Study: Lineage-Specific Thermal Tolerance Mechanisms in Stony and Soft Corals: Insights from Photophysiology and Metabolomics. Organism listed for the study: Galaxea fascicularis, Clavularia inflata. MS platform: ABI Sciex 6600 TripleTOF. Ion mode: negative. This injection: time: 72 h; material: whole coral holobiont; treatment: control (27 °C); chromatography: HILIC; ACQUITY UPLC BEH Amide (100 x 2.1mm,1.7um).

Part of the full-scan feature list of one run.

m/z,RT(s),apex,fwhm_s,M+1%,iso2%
380.110,24,2.1e7,3,-,-
295.175,24,2.1e7,2,-,-
307.094,24,1.9e7,3,-,-
417.142,24,1.8e7,3,-,-
395.110,24,1.8e7,3,-,-
282.968,24,1.7e7,3,-,-
479.321,24,1.7e7,2,-,-
126.020,24,1.7e7,5,-,-
292.172,24,1.6e7,2,-,-
321.211,24,1.5e7,2,-,-
465.305,24,1.5e7,2,-,-
189.067,24,2.8e8,3,10,-
233.057,24,1.2e8,5,13,-
233.085,24,1.1e8,2,12,16
214.072,24,1.1e8,4,10,-
234.077,24,1.0e8,4,18,-
184.062,24,9.9e7,3,-,-
195.041,24,7.5e7,4,11,-
283.120,24,7.2e7,3,13,-
182.046,24,6.0e7,4,8,-
136.004,24,2.2e7,3,-,-
206.046,24,1.7e7,5,-,-
473.157,24,1.5e7,3,-,-
440.120,24,1.5e7,2,-,-
279.099,25,2.1e8,5,13,-
154.051,25,1.7e8,5,8,-
207.041,25,9.2e7,4,9,21
162.056,25,6.8e7,5,10,-
227.056,25,5.2e7,3,13,5
320.089,25,3.4e7,3,12,-
254.067,25,3.3e7,3,19,-
98.025,25,2.5e7,3,-,-
205.062,25,2.1e7,7,-,-
401.245,25,2.1e7,3,41,-
120.009,26,1.8e9,5,7,-
112.040,26,1.1e9,5,6,-
166.051,26,1.0e9,5,9,1
126.905,26,1.3e8,3,-,-
139.040,26,1.1e8,5,8,-
92.014,26,7.8e7,5,6,-
323.089,26,7.4e7,5,18,-
92.998,26,6.7e7,5,-,-
247.072,26,6.1e7,4,12,-
203.083,26,5.8e7,4,14,-
295.094,26,4.6e7,9,12,-
353.215,26,3.1e7,3,-,-
138.056,26,2.5e7,9,-,-
277.148,26,2.3e7,4,31,-
275.104,26,2.2e7,3,13,-
213.040,26,2.1e7,3,-,-
95.014,26,1.7e7,3,-,-
111.009,26,1.7e7,5,-,-
350.136,26,1.6e7,3,-,-
89.024,26,1.6e7,3,-,-
306.073,26,1.5e7,3,-,-
325.184,27,1.0e9,3,22,4
339.200,27,3.9e8,3,20,4
487.184,27,8.1e7,3,23,5
417.211,27,5.0e7,3,27,-
152.035,27,4.7e7,7,-,-
138.020,27,1.7e7,7,-,-
311.169,27,9.4e8,3,19,4
177.067,27,6.0e8,3,10,-
297.153,27,3.7e8,3,18,5
98.025,27,4.6e7,5,-,-
331.061,27,4.3e7,4,17,-
108.009,27,4.0e7,4,-,-
151.999,27,2.4e7,6,-,-
388.115,27,1.8e7,3,18,-
186.041,27,1.5e7,5,-,-
150.056,28,1.2e8,3,9,-
113.044,28,5.9e7,4,-,-
194.046,28,3.8e7,3,-,-
433.137,28,2.4e7,5,-,-
276.088,28,2.4e7,3,-,-
519.173,28,1.5e7,3,26,-
208.077,28,1.2e8,3,19,-
179.046,28,2.0e7,7,-,-
85.004,28,2.0e7,4,-,-
122.996,29,8.4e8,3,6,-
133.004,29,8.4e8,3,7,-
165.031,29,1.3e8,3,8,-
174.031,29,9.1e7,3,9,-
136.040,29,3.9e7,4,8,-
330.207,29,2.2e7,4,21,-
105.009,29,1.6e7,3,-,-
241.083,29,1.5e7,3,-,-
163.051,30,2.5e8,3,8,-
209.020,30,5.0e7,5,11,-
763.268,30,3.2e7,3,36,-
119.025,30,1.8e7,4,-,-
126.970,30,1.8e7,11,-,-
394.126,30,2.7e8,3,18,3
194.062,30,1.9e8,3,15,-
191.046,30,1.4e8,3,10,-
227.056,30,1.2e8,3,12,-
237.088,30,1.0e8,3,12,-
253.083,30,1.0e8,3,-,-
230.093,30,9.9e7,3,13,-
348.084,30,8.1e7,3,16,-
80.965,30,8.1e7,3,-,-
218.057,30,4.4e7,4,11,-
406.162,30,4.2e7,3,-,-
182.046,30,4.1e7,4,8,-
293.078,30,3.9e7,3,-,-
110.025,30,3.7e7,4,-,-
281.078,30,3.3e7,5,-,-
638.221,30,3.2e7,2,-,-
357.157,30,3.2e7,3,-,-
254.067,30,2.9e7,3,-,-
749.253,30,2.8e7,2,-,-
330.146,30,2.1e7,3,-,-
332.223,30,2.0e7,5,21,-
206.013,30,2.0e7,6,10,-
205.160,30,1.9e7,4,-,-
184.052,30,1.8e7,3,-,-
348.218,30,1.8e7,4,23,-
177.031,31,1.2e8,3,10,-
223.072,31,1.1e8,3,13,-
213.040,31,4.6e7,4,13,-
267.062,31,3.6e7,3,-,-
528.261,31,2.3e7,5,35,-
470.255,31,1.9e7,6,32,-
624.205,31,1.6e7,3,36,-
238.036,31,1.6e7,4,-,-
165.067,32,9.7e7,10,8,-
380.110,32,9.0e7,3,17,-
151.051,32,8.2e7,3,8,-
290.115,32,5.0e7,4,14,-
631.193,32,4.9e7,2,-,-
212.093,32,3.9e7,3,-,-
334.068,32,3.1e7,3,-,-
126.056,32,2.8e7,3,-,-
670.204,32,2.8e7,2,-,-
221.057,32,2.7e7,3,-,-
302.176,32,1.7e7,4,-,-
279.062,32,1.6e7,3,-,-
124.991,32,1.2e9,4,2,4
180.030,32,5.1e8,5,9,1
226.072,32,3.3e8,5,11,2
96.960,32,2.9e8,4,-,-
189.067,32,1.3e8,3,11,-
438.152,32,1.3e8,3,19,-
223.036,32,7.0e7,4,8,-
234.077,32,6.5e7,3,13,-
140.035,32,6.3e7,3,-,-
233.057,32,6.2e7,3,-,-
334.203,32,4.0e7,3,18,-
428.244,32,1.9e7,4,31,-
399.141,33,3.5e8,3,18,5
486.250,33,1.8e8,4,32,5
212.057,33,1.0e8,5,9,-
424.136,33,9.8e7,3,16,-
142.051,33,9.2e7,4,-,-
524.189,33,8.7e7,3,19,4
492.163,33,7.8e7,3,28,-
376.151,33,6.8e7,3,-,-
166.015,33,4.8e7,5,7,-
209.093,33,3.9e7,3,-,-
649.237,33,3.8e7,3,37,-
122.025,33,3.7e7,7,-,-
357.157,33,3.3e7,3,-,-
446.121,33,2.9e7,3,-,-
250.072,33,2.4e7,3,-,-
239.067,33,2.2e7,5,-,-
401.245,33,1.5e7,3,-,-
308.089,34,4.4e9,3,13,2
170.046,34,8.4e8,3,8,-
124.004,34,1.5e8,3,5,-
339.120,34,7.9e7,3,14,-
124.040,34,6.5e7,12,6,-
390.131,34,5.5e7,3,-,-
238.072,34,5.5e7,3,-,-
385.126,34,4.4e7,3,16,-
478.147,34,3.5e7,3,26,-
207.012,34,3.3e7,3,-,-
253.047,34,3.3e7,3,-,-
249.088,34,2.8e7,3,-,-
192.030,34,2.1e7,5,-,-
193.038,34,1.6e7,3,-,-
367.115,34,1.8e8,3,18,5
110.976,34,1.3e8,3,-,-
156.067,34,1.2e8,9,7,-
321.073,34,1.1e8,3,17,-
376.115,34,5.1e7,3,-,-
222.077,34,3.3e7,3,-,-
96.009,34,2.6e7,4,-,-
294.073,35,8.7e8,3,13,2
421.137,35,8.6e7,3,20,5
353.099,35,5.6e7,3,12,-
307.057,35,3.1e7,3,-,-
525.172,35,2.7e7,3,29,-
241.047,35,2.6e7,2,-,-
572.251,35,2.5e7,3,37,-
420.142,35,2.1e7,3,-,-
224.057,35,1.9e7,6,-,-
444.239,35,1.5e7,3,-,-
209.057,36,3.8e9,3,9,1
789.556,36,1.2e8,3,51,16
182.046,36,6.6e7,4,-,-
561.123,36,4.1e7,2,-,-
280.058,36,3.3e7,3,-,-
210.054,36,3.0e7,5,-,-
295.130,36,2.6e7,3,-,-
193.062,36,1.7e7,3,-,-
400.125,36,6.3e7,5,20,6
293.114,36,2.7e7,7,-,-
392.147,37,2.4e7,5,-,-
198.041,37,2.3e7,7,-,-
224.093,38,3.6e7,3,-,-
313.104,38,1.9e7,3,-,-
219.077,38,1.6e7,5,-,-
445.309,38,1.6e7,4,-,-
240.088,38,6.3e7,5,12,-
213.077,38,3.8e7,5,14,-
194.046,38,3.1e7,5,-,-
138.020,38,1.8e7,7,-,-
405.278,39,8.3e9,3,23,3
403.262,39,5.1e9,4,23,-
391.262,39,1.6e9,3,23,3
377.246,39,7.8e8,3,21,3
431.293,39,5.3e8,4,26,-
417.278,39,4.6e8,4,25,-
389.246,39,3.8e8,3,24,-
503.326,39,2.6e8,3,30,-
419.294,39,2.5e8,3,28,-
433.310,39,1.1e8,3,25,-
267.269,39,1.0e8,4,19,-
167.035,39,9.2e7,5,9,-
476.315,39,9.1e7,3,-,-
375.231,39,5.0e7,3,18,-
564.331,39,4.4e7,3,-,-
149.036,39,3.7e7,6,-,-
96.960,39,3.3e7,2,-,-
517.342,39,3.1e7,3,-,-
152.996,39,2.8e7,3,-,-
401.246,39,2.7e7,4,16,-
435.289,39,2.4e7,3,-,-
429.278,39,2.2e7,4,25,-
275.077,39,2.1e7,3,-,-
505.341,39,1.5e7,3,-,-
603.342,40,5.0e7,3,33,-
319.228,40,3.7e7,3,20,-
601.326,40,3.5e7,3,-,-
335.223,40,3.3e7,5,33,-
317.212,40,3.1e7,5,29,-
227.202,40,2.4e7,3,-,-
273.186,40,2.4e7,3,22,-
489.310,40,2.0e7,3,-,-
421.273,40,1.9e7,3,-,-
437.304,40,1.9e7,3,31,-
278.221,40,1.6e7,3,-,-
766.486,40,1.5e7,3,-,-
393.301,40,1.7e7,4,-,-
97.029,40,1.7e7,3,-,-
180.030,41,7.9e7,6,-,-
242.067,42,2.7e8,7,11,-
138.056,42,4.7e7,10,9,-
331.264,42,3.4e7,7,28,-
227.056,42,1.9e7,5,14,-
254.067,42,1.7e7,5,15,-
303.233,44,8.1e8,8,23,3
150.056,44,2.7e7,4,-,-
83.025,44,2.3e7,10,-,-
209.057,44,2.6e9,3,10,1
228.051,44,9.9e7,3,9,-
182.046,44,4.4e7,5,9,-
561.123,44,4.3e7,3,24,-
789.556,44,2.5e7,3,45,17
210.054,44,2.2e7,3,-,-
400.125,45,1.0e8,3,16,-
327.233,45,8.0e7,5,24,-
281.249,45,6.3e7,5,22,5
301.217,46,2.0e8,4,23,-
279.233,46,1.3e8,3,20,-
283.264,46,1.2e8,3,16,-
214.072,46,7.7e7,4,8,-
116.929,46,2.4e7,8,-,-
275.202,47,2.5e8,3,19,2
277.217,47,1.9e8,3,20,-
293.114,47,3.9e7,3,15,-
392.146,47,3.0e7,3,23,-
135.945,47,2.4e7,20,-,-
386.109,47,1.5e7,4,17,-
255.233,48,6.9e8,3,17,2
253.217,48,1.3e8,3,18,-
85.004,48,1.1e8,13,-,-
112.040,48,7.3e7,5,-,-
97.029,48,3.1e7,7,-,-
126.970,48,2.3e7,18,-,-
143.035,48,2.1e7,7,8,-
195.041,48,1.2e8,7,8,1
165.067,48,3.5e7,5,10,-
251.202,48,2.2e7,3,-,-
92.025,48,2.0e7,13,-,-
241.217,48,2.0e7,3,-,-
464.168,48,1.9e7,3,-,-
431.293,49,4.2e8,4,27,4
249.186,49,1.7e7,3,-,-
112.004,49,1.5e7,5,-,-
417.278,50,3.4e8,4,25,4
227.202,50,1.4e8,3,15,-
225.186,50,4.8e7,3,-,-
106.981,50,2.0e7,3,-,-
313.104,50,1.5e7,5,14,-
403.262,50,3.4e9,4,23,2
267.269,50,4.3e7,4,18,-
617.321,50,4.2e7,4,33,9
124.004,50,3.6e7,3,4,-
601.326,50,2.7e7,5,35,8
375.291,50,1.8e7,3,-,-
373.275,50,1.6e7,4,33,-
503.187,50,1.5e7,4,37,-
389.246,51,2.2e8,4,23,-
78.919,51,1.9e8,2,-,-
317.212,51,6.3e7,4,24,-
116.929,51,2.6e7,5,-,-
199.170,51,2.1e7,3,-,-
401.247,51,1.7e7,3,15,-
273.186,52,6.8e7,3,23,3
224.023,52,4.4e7,10,7,-
441.322,52,3.2e7,3,30,-
339.120,52,2.4e7,4,19,-
229.196,52,2.0e7,3,19,-
375.231,52,1.7e7,5,24,-
333.207,52,1.6e7,3,33,-
80.917,52,1.2e9,2,-,-
276.983,52,4.2e7,4,10,103
393.301,52,1.4e7,4,-,-
106.981,53,1.2e8,5,2,5
413.291,54,1.9e7,4,25,-
80.917,54,2.4e9,4,-,-
78.921,54,1.6e7,8,-,-
267.983,55,2.6e7,10,10,97
160.843,56,1.6e7,5,-,-
78.919,56,2.3e9,9,-,-
180.842,56,5.6e7,9,-,-
178.844,56,5.4e7,9,-,-
80.917,57,2.4e9,6,-,-
292.978,57,3.1e8,5,9,100
182.825,57,1.5e7,7,-,-
319.228,58,3.7e7,7,23,-
624.312,58,1.7e7,7,30,92
90.010,59,1.7e7,7,-,-
393.301,61,3.3e7,4,28,-
417.241,61,2.0e7,7,22,-
83.025,62,2.4e7,4,-,-
92.025,62,2.0e7,5,-,-
275.077,62,1.7e7,7,-,-
85.004,63,9.4e7,5,-,-
116.929,63,3.4e7,9,-,-
122.976,63,2.3e7,6,-,-
122.025,63,2.1e7,7,10,-
335.223,64,1.0e8,7,23,3
83.025,64,2.6e7,7,-,-
177.034,65,5.2e7,9,7,6
210.008,65,2.5e7,9,10,13
126.970,65,2.5e7,9,-,-
564.331,65,2.1e7,9,41,-
433.309,65,7.3e7,8,24,5
865.513,65,1.6e7,8,60,-
149.995,66,4.7e7,94,-,-
594.342,66,3.1e7,10,33,-
182.997,66,1.5e7,9,-,-
419.293,67,1.4e8,9,27,5
365.270,67,4.9e7,6,26,-
116.929,67,4.1e7,5,-,-
505.203,67,2.0e7,11,-,-
195.041,67,1.6e7,10,-,-
159.030,68,6.0e7,9,8,-
135.945,68,3.3e7,18,-,-
122.976,68,2.9e7,6,-,-
405.278,69,4.6e9,9,23,3
619.337,69,1.0e8,7,35,8
605.321,69,1.8e7,9,-,-
592.327,69,1.4e7,6,28,-
391.262,69,8.2e8,9,22,3
377.246,69,3.6e8,10,22,3
83.025,71,2.5e7,3,-,-
169.051,72,5.7e7,13,10,-
574.433,72,1.6e7,7,33,-
553.269,73,1.1e8,12,30,7
122.976,73,3.0e7,33,-,-
92.025,73,2.3e7,11,-,-
83.025,73,2.6e7,5,4,-
138.056,73,1.5e7,15,-,-
117.019,75,2.8e7,4,-,-
126.971,75,2.5e7,24,6,31
793.514,75,1.5e7,13,53,-
92.025,75,2.5e7,9,-,-
763.467,77,4.2e7,13,45,-
331.078,77,4.2e7,7,14,3
87.009,77,1.5e7,22,-,-
765.483,79,4.6e7,13,45,14
214.072,79,3.4e7,13,11,-
89.024,79,7.0e7,15,-,-
117.019,80,4.0e7,15,-,-
664.428,80,2.5e7,10,36,8
306.083,80,2.4e7,18,13,-
333.207,85,1.5e7,6,21,-
